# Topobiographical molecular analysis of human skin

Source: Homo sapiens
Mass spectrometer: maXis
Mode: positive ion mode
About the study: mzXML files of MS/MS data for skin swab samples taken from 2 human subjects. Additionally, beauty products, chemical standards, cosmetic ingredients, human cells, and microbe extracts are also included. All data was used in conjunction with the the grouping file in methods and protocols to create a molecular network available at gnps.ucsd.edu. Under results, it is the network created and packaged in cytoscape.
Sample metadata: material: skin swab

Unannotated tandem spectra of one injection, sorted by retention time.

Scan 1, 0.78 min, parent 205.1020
<mz>115.0540 118.0657 130.0661 132.1044 142.0646 143.0712 144.0787 146.0607 188.0702 189.0734</mz>
<RelativeIntensity>19 20 13 9 12 11 11 52 100 25</RelativeIntensity>

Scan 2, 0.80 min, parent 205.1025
<mz>115.0554 117.0577 118.0642 130.0651 132.0788 142.0635 144.0789 146.0589 159.0900 188.0696</mz>
<RelativeIntensity>21 17 12 18 9 17 17 15 15 100</RelativeIntensity>

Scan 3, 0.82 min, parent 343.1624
<mz>105.0322 163.0758 164.0758 166.0931 211.9967 235.0865 244.0102 265.0261 280.0245 327.1942</mz>
<RelativeIntensity>52 100 13 6 8 6 6 9 7 8</RelativeIntensity>

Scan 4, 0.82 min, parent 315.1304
<mz>105.0340 106.0400 149.0593 150.0628 151.0404 230.8894 237.0416 237.1028 245.0175 266.9750</mz>
<RelativeIntensity>21 6 100 13 5 5 5 4 5 5</RelativeIntensity>

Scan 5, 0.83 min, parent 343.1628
<mz>105.0336 163.0747 164.0795 165.0773 165.1233 183.1059 241.0562 255.1220 291.0775 341.2083</mz>
<RelativeIntensity>26 100 13 7 4 5 5 4 5 5</RelativeIntensity>

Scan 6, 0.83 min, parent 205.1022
<mz>117.0575 118.0644 132.0810 142.0658 143.0735 144.0817 146.0600 159.0928 188.0711 189.0737</mz>
<RelativeIntensity>13 12 15 14 13 13 22 13 100 15</RelativeIntensity>

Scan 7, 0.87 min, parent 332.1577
<mz>105.0342 123.0467 149.0593 150.0606 173.0704 183.1095 230.1588 288.0596 309.1200 317.0034</mz>
<RelativeIntensity>26 5 100 11 3 4 3 4 3 4</RelativeIntensity>

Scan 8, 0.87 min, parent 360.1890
<mz>105.0333 106.0362 115.0729 132.9787 163.0757 164.0777 165.0880 211.1377 301.1012 324.2267</mz>
<RelativeIntensity>42 4 3 3 100 14 4 3 4 3</RelativeIntensity>

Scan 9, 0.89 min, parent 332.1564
<mz>105.0335 106.0354 137.0259 149.0600 150.0644 150.0865 163.0781 237.1456 282.0576 317.1414</mz>
<RelativeIntensity>23 6 3 100 15 3 3 4 4 3</RelativeIntensity>

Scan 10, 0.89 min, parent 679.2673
<mz>105.0346 187.0231 245.9706 337.1048 338.1101 349.9981 365.1332 366.1364 367.0051 432.9564</mz>
<RelativeIntensity>5 6 6 52 17 6 100 15 5 5</RelativeIntensity>

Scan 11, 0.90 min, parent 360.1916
<mz>105.0334 158.9708 163.0761 164.0768 183.1049 246.1546 274.0808 299.1894 341.2675 343.1568</mz>
<RelativeIntensity>29 3 100 15 3 3 3 3 3 5</RelativeIntensity>

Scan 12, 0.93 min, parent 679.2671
<mz>164.9317 293.9474 337.1049 337.1734 338.1026 365.1343 366.1419 450.1095 547.5623 591.1337</mz>
<RelativeIntensity>9 8 77 8 16 100 35 9 10 9</RelativeIntensity>

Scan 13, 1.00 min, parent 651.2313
<mz>178.0916 199.0042 262.0211 309.1723 311.1963 337.1032 338.1052 339.1159 340.1261 365.1421</mz>
<RelativeIntensity>5 5 5 5 6 100 17 11 6 5</RelativeIntensity>

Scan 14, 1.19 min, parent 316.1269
<mz>105.0336 106.0347 115.0558 136.0803 149.0599 150.0622 151.1454 279.1367 279.2280 288.0325</mz>
<RelativeIntensity>28 7 5 5 100 15 5 5 5 6</RelativeIntensity>

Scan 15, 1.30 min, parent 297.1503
<mz>134.0953 136.0800 178.1395 183.1041 215.2046 239.2356 257.2475 258.2522 272.8775 275.2625</mz>
<RelativeIntensity>11 12 10 12 11 18 100 26 14 14</RelativeIntensity>

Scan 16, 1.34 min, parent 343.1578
<mz>95.0119 105.0332 106.0363 107.0409 163.0754 164.0793 183.1027 283.0279 317.0917 341.2699</mz>
<RelativeIntensity>7 49 7 9 100 12 6 6 5 10</RelativeIntensity>

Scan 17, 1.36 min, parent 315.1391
<mz>105.0337 106.0354 125.0952 149.0597 150.0654 152.1052 208.0406 213.1648 218.1958 262.0566</mz>
<RelativeIntensity>28 6 8 100 6 8 8 8 7 9</RelativeIntensity>

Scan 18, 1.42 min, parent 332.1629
<mz>105.0331 149.0596 150.0618 151.0703 152.0979 173.1227 241.1149 283.9876 292.0485 312.1722</mz>
<RelativeIntensity>32 100 11 6 7 5 5 5 6 5</RelativeIntensity>

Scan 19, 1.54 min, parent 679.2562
<mz>105.0346 149.1234 337.1039 338.1098 339.1136 364.1653 365.1358 366.1382 397.0266 481.1061</mz>
<RelativeIntensity>6 7 47 13 8 5 100 25 6 6</RelativeIntensity>

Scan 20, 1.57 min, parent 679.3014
<mz>202.0082 212.9704 229.0771 259.0878 331.2235 337.1039 354.9064 365.1378 366.1376 513.5402</mz>
<RelativeIntensity>11 9 9 9 9 95 10 100 55 10</RelativeIntensity>

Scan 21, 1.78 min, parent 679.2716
<mz>165.0237 250.1196 337.1042 338.1045 365.1352 366.1414 425.0989 456.1788 481.5817 602.7778</mz>
<RelativeIntensity>7 7 47 19 100 29 8 7 7 7</RelativeIntensity>

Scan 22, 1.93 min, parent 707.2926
<mz>127.0373 151.0356 163.0756 180.1033 244.0909 291.0776 337.1299 365.1370 367.1386 396.1463</mz>
<RelativeIntensity>10 9 9 10 9 16 10 100 12 9</RelativeIntensity>

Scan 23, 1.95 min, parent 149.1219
<mz>105.0336 106.0682 112.0474 121.0667 123.0797 123.9703 129.0373 131.9330 132.0037 135.1010</mz>
<RelativeIntensity>100 24 27 19 21 28 27 20 19 21</RelativeIntensity>

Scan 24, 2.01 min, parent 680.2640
<mz>209.0829 322.0715 337.1033 338.1091 365.1344 366.1411 367.1369 388.1121 393.0789 403.1351</mz>
<RelativeIntensity>7 7 55 9 100 29 9 6 10 7</RelativeIntensity>

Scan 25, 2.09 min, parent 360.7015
<mz>105.0344 106.0373 163.0758 164.0786 171.0961 185.0842 276.1091 289.1169 343.1550 359.1926</mz>
<RelativeIntensity>16 11 100 23 27 9 8 8 10 8</RelativeIntensity>

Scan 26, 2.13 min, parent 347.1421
<mz>110.0339 125.0602 139.0371 153.0547 154.0620 163.0740 185.0816 186.0823 273.1075 328.2001</mz>
<RelativeIntensity>20 25 18 25 13 11 100 19 12 11</RelativeIntensity>

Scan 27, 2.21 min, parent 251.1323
<mz>110.0112 115.0517 159.0838 176.0871 190.1523 194.0737 202.0677 223.0955 233.1212 249.1173</mz>
<RelativeIntensity>37 32 33 32 32 36 32 33 38 100</RelativeIntensity>

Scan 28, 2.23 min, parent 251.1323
<mz>107.0513 159.0824 165.0519 182.0054 188.0770 193.0613 212.0749 231.0405 249.1088 249.1397</mz>
<RelativeIntensity>35 34 32 32 34 34 41 35 100 51</RelativeIntensity>

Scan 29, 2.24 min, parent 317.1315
<mz>149.0594 150.0630 167.0728 182.0581 194.0598 197.0811 209.0833 263.0891 264.0931 281.0998</mz>
<RelativeIntensity>100 20 20 22 32 39 39 33 20 20</RelativeIntensity>

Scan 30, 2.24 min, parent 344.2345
<mz>105.0336 107.0452 125.0610 153.0564 163.0755 177.1126 185.0809 214.1175 327.1988 328.2070</mz>
<RelativeIntensity>44 8 10 10 100 15 22 11 27 11</RelativeIntensity>

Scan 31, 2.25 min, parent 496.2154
<mz>153.0553 170.0599 185.0804 186.0825 209.0806 227.0900 281.0999 299.1134 311.1074 317.1228</mz>
<RelativeIntensity>16 11 100 15 27 31 43 17 11 28</RelativeIntensity>

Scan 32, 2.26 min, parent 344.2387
<mz>105.0341 133.0855 163.0755 164.0783 177.1094 185.0808 187.1069 214.1254 246.1499 327.1981</mz>
<RelativeIntensity>41 15 100 15 14 45 22 25 17 24</RelativeIntensity>

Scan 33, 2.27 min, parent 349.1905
<mz>125.0582 185.0796 186.0810 187.1076 194.0488 212.0767 253.0843 317.8786 329.0996 347.1344</mz>
<RelativeIntensity>22 100 27 26 19 20 23 16 17 16</RelativeIntensity>

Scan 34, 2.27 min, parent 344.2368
<mz>105.0330 133.0855 163.0748 177.1107 185.0816 187.1085 215.1085 221.1368 224.0527 327.2003</mz>
<RelativeIntensity>38 22 100 19 9 10 9 8 8 53</RelativeIntensity>

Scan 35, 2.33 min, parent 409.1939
<mz>193.0804 209.0771 249.1112 259.0270 277.0975 367.0774 386.1208 389.1664 392.6847 407.1739</mz>
<RelativeIntensity>54 48 63 46 46 46 50 48 50 100</RelativeIntensity>

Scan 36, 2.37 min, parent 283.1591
<mz>111.1149 121.0378 149.1316 209.1169 211.1059 243.1383 243.2294 247.1341 265.1433 281.1354</mz>
<RelativeIntensity>21 34 23 27 31 28 24 62 30 100</RelativeIntensity>

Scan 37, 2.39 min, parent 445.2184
<mz>116.0626 147.0404 194.0875 228.8607 247.1330 265.1433 266.1451 305.0785 402.4729 445.2143</mz>
<RelativeIntensity>10 8 8 9 33 100 26 8 9 8</RelativeIntensity>

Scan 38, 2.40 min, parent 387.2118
<mz>113.0598 123.0816 133.0857 149.0951 177.1113 189.1273 207.1375 208.1397 371.2283 372.2284</mz>
<RelativeIntensity>19 19 24 15 19 18 100 16 45 17</RelativeIntensity>

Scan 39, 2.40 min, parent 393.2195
<mz>96.9403 124.0833 149.0207 201.0064 210.1596 216.1040 226.0630 249.1661 294.1440 329.1753</mz>
<RelativeIntensity>77 77 100 69 71 83 71 83 77 89</RelativeIntensity>

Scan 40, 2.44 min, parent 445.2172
<mz>119.0840 155.1042 157.1056 193.0851 217.1234 235.1329 247.1308 265.1434 266.1479 283.1554</mz>
<RelativeIntensity>4 3 4 4 7 3 21 100 15 4</RelativeIntensity>

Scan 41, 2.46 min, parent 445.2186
<mz>111.0794 159.0824 159.1167 172.0909 217.1215 247.1327 265.1437 266.1466 267.1516 283.1555</mz>
<RelativeIntensity>3 4 4 4 6 16 100 17 5 4</RelativeIntensity>

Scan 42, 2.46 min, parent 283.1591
<mz>121.0304 135.1034 149.0677 152.1126 200.1167 223.1133 237.0815 251.0848 265.1454 281.1368</mz>
<RelativeIntensity>21 24 23 21 21 27 22 54 42 100</RelativeIntensity>

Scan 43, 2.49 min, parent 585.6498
<mz>222.0809 249.1118 253.0895 267.1556 315.2025 343.1021 365.1407 458.2323 482.1944 556.0253</mz>
<RelativeIntensity>74 98 81 96 77 79 100 79 83 79</RelativeIntensity>

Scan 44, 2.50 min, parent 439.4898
<mz>110.0694 221.0745 253.0893 310.1766 322.1357 408.9599 430.7258 435.2306 435.4743 437.2347</mz>
<RelativeIntensity>8 11 12 7 7 7 12 13 7 100</RelativeIntensity>

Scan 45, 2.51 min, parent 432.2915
<mz>133.0852 177.1141 233.0809 239.1474 265.1671 327.2024 371.2236 372.2327 415.2540 416.2596</mz>
<RelativeIntensity>41 44 13 13 17 16 13 18 100 33</RelativeIntensity>

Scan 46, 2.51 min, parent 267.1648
<mz>99.0442 120.0568 134.0723 151.0721 159.0818 219.0996 231.1008 249.1118 250.1133 251.1331</mz>
<RelativeIntensity>41 39 49 39 61 45 43 100 74 39</RelativeIntensity>

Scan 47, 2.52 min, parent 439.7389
<mz>253.0857 277.1042 349.0977 421.3440 430.7285 430.9770 434.9766 437.2352 438.1870 438.2370</mz>
<RelativeIntensity>4 4 4 5 5 6 5 100 5 45</RelativeIntensity>

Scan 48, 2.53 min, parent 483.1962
<mz>137.0576 167.0816 238.1018 273.0548 277.1148 283.1530 297.1175 448.1629 481.2126 481.2611</mz>
<RelativeIntensity>31 13 15 14 13 13 14 14 17 100</RelativeIntensity>

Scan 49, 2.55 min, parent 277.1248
<mz>103.0538 120.0809 121.0845 166.0875 167.0895 211.0794 225.0882 231.1127 232.1214 241.1434</mz>
<RelativeIntensity>18 100 11 77 13 10 13 37 16 15</RelativeIntensity>

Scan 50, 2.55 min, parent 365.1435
<mz>112.0495 139.0770 143.0940 145.0725 159.1213 193.0391 234.1273 316.1049 345.1462 363.1970</mz>
<RelativeIntensity>48 48 43 87 41 54 100 43 54 57</RelativeIntensity>

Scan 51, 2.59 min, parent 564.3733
<mz>133.0855 149.0555 167.0730 231.1000 251.1222 309.1913 337.1054 385.1624 547.3312 548.3354</mz>
<RelativeIntensity>49 30 55 27 28 51 52 29 100 48</RelativeIntensity>

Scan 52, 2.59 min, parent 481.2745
<mz>137.0609 167.0358 181.0476 182.0483 231.0677 239.1184 281.1359 315.1245 321.1338 479.2582</mz>
<RelativeIntensity>100 44 98 52 48 75 48 56 51 66</RelativeIntensity>

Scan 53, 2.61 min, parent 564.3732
<mz>133.0837 177.1104 181.0555 195.0304 221.1350 271.1330 331.1151 337.1056 547.3347 548.3352</mz>
<RelativeIntensity>38 23 14 14 17 14 16 27 100 19</RelativeIntensity>

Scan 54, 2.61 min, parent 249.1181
<mz>115.0551 128.0590 149.0555 159.0805 187.0778 189.0918 204.0775 213.1195 215.1297 219.1072</mz>
<RelativeIntensity>89 62 63 100 71 83 79 65 71 73</RelativeIntensity>

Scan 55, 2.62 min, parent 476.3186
<mz>133.0859 177.1140 181.0499 221.1385 267.1604 309.1865 320.0977 459.2785 460.2847 462.2958</mz>
<RelativeIntensity>21 22 14 17 9 8 9 100 31 8</RelativeIntensity>

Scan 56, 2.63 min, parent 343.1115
<mz>105.0331 163.0766 164.0756 175.0455 181.0492 182.0563 199.0603 309.1126 325.0899 341.1683</mz>
<RelativeIntensity>83 100 14 10 67 13 28 17 33 11</RelativeIntensity>

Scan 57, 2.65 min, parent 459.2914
<mz>133.0854 177.1115 178.1156 221.1404 222.1418 265.1638 283.1717 372.2305 409.2192 415.2633</mz>
<RelativeIntensity>100 39 15 14 18 15 14 13 15 13</RelativeIntensity>

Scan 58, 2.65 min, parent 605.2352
<mz>247.9391 250.1139 251.1239 286.0721 305.0680 337.1028 365.1320 366.1425 405.1977 485.3371</mz>
<RelativeIntensity>28 47 45 27 28 41 100 38 38 27</RelativeIntensity>

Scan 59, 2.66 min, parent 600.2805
<mz>159.0789 161.0938 187.0751 204.0791 221.1202 231.1064 249.1125 250.1152 251.1231 267.1233</mz>
<RelativeIntensity>10 6 12 9 7 14 100 19 6 53</RelativeIntensity>

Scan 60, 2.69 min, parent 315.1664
<mz>105.0326 123.0468 149.0605 150.0632 151.0399 183.0793 211.0734 279.1382 280.1378 305.0971</mz>
<RelativeIntensity>31 11 100 11 22 11 40 48 14 13</RelativeIntensity>
